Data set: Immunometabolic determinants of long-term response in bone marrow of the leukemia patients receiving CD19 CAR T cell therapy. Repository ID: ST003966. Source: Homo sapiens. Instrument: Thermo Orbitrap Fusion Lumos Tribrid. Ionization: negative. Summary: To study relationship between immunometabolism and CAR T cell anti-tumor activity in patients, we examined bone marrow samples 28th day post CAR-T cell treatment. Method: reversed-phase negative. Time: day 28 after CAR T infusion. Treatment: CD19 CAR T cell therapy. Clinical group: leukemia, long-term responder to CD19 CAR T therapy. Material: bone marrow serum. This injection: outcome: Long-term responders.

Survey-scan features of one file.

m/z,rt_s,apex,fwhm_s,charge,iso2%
389.0225,615,2.4e5,9,-,-
443.0337,615,2.2e5,9,-,-
608.3579,616,3.1e5,5,-,-
833.6042,616,2.7e5,5,-,-
559.0022,616,2.3e5,8,-,-
886.4916,616,4.2e5,5,-,-
734.2443,616,3.5e5,5,-,-
526.9958,616,2.4e5,6,-,-
735.2429,617,5.8e5,7,1,-
664.2569,617,3.2e5,5,-,-
815.1862,617,2.7e5,3,-,-
279.2328,618,8.4e5,6,-,-
667.2550,618,7.0e5,6,-,-
619.0212,618,2.7e5,17,-,-
509.0435,618,2.5e5,5,-,-
700.3065,618,2.4e5,3,-,-
521.0438,618,2.3e5,5,-,-
556.3000,618,5.8e5,5,-,-
816.1846,618,3.2e5,5,-,-
186.9988,618,2.8e5,13,-,-
579.0083,618,2.5e5,4,-,-
1321.8926,618,2.2e5,3,-,-
613.0306,618,2.1e5,4,-,-
466.2941,619,7.6e5,7,1,-
391.0202,619,2.8e5,6,-,-
366.9831,619,2.3e5,5,-,-
465.0551,619,2.3e5,14,-,-
129.0557,619,2.3e5,26,-,-
435.3119,619,3.1e5,5,-,-
524.9991,619,2.5e5,9,-,-
194.9882,619,2.5e5,5,-,-
553.0313,619,2.3e5,4,-,-
465.2861,620,4.4e5,2,-,-
164.9968,620,2.6e5,12,-,-
546.2819,621,3.3e5,2,-,-
388.9859,621,2.2e5,10,-,-
178.2949,622,6.4e5,10,-,-
575.0537,622,2.5e5,9,-,-
223.0198,622,2.4e5,8,-,-
479.3383,622,4.1e5,5,-,-
